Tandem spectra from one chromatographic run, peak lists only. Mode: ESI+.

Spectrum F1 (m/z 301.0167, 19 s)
180.9746 / 103
198.9852 / 1000
199.9865 / 84
216.9963 / 171
240.9958 / 143
259.0070 / 52

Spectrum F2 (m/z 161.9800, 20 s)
84.0445 / 49
102.0551 / 43
138.9637 / 67
156.9748 / 1000
157.9755 / 71

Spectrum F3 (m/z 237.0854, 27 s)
72.0811 / 97
76.9975 / 102
84.0811 / 249
86.0601 / 107
87.0442 / 214
98.8610 / 99
101.0596 / 313
138.0540 / 222
138.0914 / 264
146.0598 / 247
164.1063 / 129
179.1514 / 103
191.1180 / 104
192.0649 / 381
192.1025 / 130
216.9942 / 133
219.0741 / 127
219.1120 / 131
220.0965 / 143
237.0855 / 1000

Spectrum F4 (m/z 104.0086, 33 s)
58.0657 / 41
60.9869 / 94
78.9972 / 178
97.0076 / 1000
99.0032 / 63

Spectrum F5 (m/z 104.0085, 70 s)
60.9869 / 88
78.9972 / 179
84.9597 / 40
97.0076 / 1000
99.0034 / 52

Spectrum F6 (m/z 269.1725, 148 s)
81.9746 / 65
84.0806 / 64
121.8470 / 62
251.1266 / 79
262.3176 / 76
269.1722 / 1000

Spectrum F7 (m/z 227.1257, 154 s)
86.0965 / 86
90.9767 / 257
183.1140 / 66
199.0874 / 141
227.1256 / 1000

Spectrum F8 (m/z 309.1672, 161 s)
164.2037 / 69
309.1676 / 1000

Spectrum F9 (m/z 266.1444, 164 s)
73.0422 / 40
223.2803 / 48
259.7987 / 50
266.1443 / 1000

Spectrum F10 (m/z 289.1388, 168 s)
62.9820 / 127
74.0602 / 72
90.9766 / 244
244.1896 / 130
289.1386 / 1000

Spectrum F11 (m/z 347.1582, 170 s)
71.8837 / 49
200.0605 / 58
204.0630 / 494
237.0927 / 66
265.0866 / 130
293.0785 / 61
307.8776 / 71
311.0912 / 200
347.1554 / 1000

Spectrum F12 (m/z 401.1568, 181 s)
84.0810 / 55
144.9033 / 55
204.0754 / 120
213.0370 / 53
267.9657 / 48
401.1566 / 1000

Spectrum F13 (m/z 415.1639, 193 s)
227.0592 / 285
245.0699 / 1000
246.0734 / 51
263.0804 / 486
415.1640 / 260

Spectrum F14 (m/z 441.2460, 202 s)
197.8940 / 41
360.3864 / 52
441.2461 / 1000

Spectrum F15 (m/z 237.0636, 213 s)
67.0547 / 62
79.0547 / 50
81.0699 / 51
93.0698 / 61
95.0490 / 155
95.0855 / 153
99.0036 / 48
105.0698 / 45
107.0855 / 93
109.0654 / 71
109.1011 / 69
113.1523 / 49
117.8380 / 44
133.1011 / 57
135.0802 / 44
231.0607 / 138
237.0635 / 1000

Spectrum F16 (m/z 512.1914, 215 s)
50.9994 / 52
135.9927 / 67
191.8875 / 54
315.8512 / 61
423.1223 / 1000
424.1230 / 83
441.1318 / 189
459.1422 / 297
460.1507 / 77

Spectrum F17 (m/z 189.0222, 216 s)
56.9653 / 1000
91.0545 / 53
119.0489 / 40
129.0696 / 40
136.0352 / 51
144.0320 / 69
145.0412 / 545
146.0296 / 45
154.0467 / 227
167.0359 / 48
176.0414 / 43
183.0336 / 45
189.0224 / 49

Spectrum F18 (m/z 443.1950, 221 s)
241.0747 / 265
259.0854 / 1000
260.0889 / 55
277.0957 / 654
443.1957 / 267

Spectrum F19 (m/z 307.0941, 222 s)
55.0546 / 39
69.0700 / 41
72.8877 / 38
79.0544 / 63
81.0895 / 40
83.0856 / 66
93.0699 / 64
95.0490 / 58
105.0483 / 42
105.0701 / 51
109.0649 / 59
117.0702 / 42
121.0645 / 127
121.1012 / 42
135.0808 / 86
182.1177 / 97
183.2196 / 41
189.1121 / 47
190.0927 / 43
193.1233 / 61
253.1545 / 52
279.1743 / 46
289.1802 / 111
307.0940 / 1000

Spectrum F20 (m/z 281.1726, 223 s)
67.0548 / 54
85.0551 / 54
98.8826 / 55
99.9086 / 58
207.1006 / 72
241.0742 / 130
259.0852 / 256
277.0963 / 102
281.1723 / 1000

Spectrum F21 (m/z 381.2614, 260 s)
123.0421 / 93
123.8692 / 78
176.8363 / 92
312.1746 / 89
318.2700 / 83
323.3327 / 83
381.2664 / 1000

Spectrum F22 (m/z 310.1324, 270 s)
213.0797 / 66
231.0904 / 66
239.0957 / 89
251.0961 / 99
257.1063 / 51
269.1058 / 440
287.1167 / 1000
288.1198 / 64
305.1272 / 922
306.1305 / 66

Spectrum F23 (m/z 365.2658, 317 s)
67.0366 / 45
131.1564 / 62
272.9494 / 64
365.2664 / 1000

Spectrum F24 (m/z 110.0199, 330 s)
67.0546 / 66
72.9373 / 47
77.9990 / 107
81.0701 / 43
87.0041 / 1000
96.0092 / 100

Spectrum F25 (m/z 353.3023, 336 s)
70.4655 / 55
73.2300 / 55
166.3292 / 61
316.3569 / 64
353.3027 / 1000

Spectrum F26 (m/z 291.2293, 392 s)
109.1006 / 83
291.2291 / 1000

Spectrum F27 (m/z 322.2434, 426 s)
64.9055 / 83
98.1063 / 87
130.0230 / 91
265.1054 / 131
322.2430 / 1000

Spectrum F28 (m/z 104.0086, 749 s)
60.9869 / 84
78.9972 / 194
97.0076 / 1000
99.0032 / 68

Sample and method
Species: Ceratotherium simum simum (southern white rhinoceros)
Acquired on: Q Exactive
This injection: latitude and longitude as deposited: 32.88 N, 117.23 W; sex: female; method: C18 reverse phase, positive ESI, Q Exactive; health: healthy; setting: zoo; material: feces; extract: methanol-water (1:1)
Study: SD Zoo - Rhino fecal samples 2019
Tags: Rhino, fecal
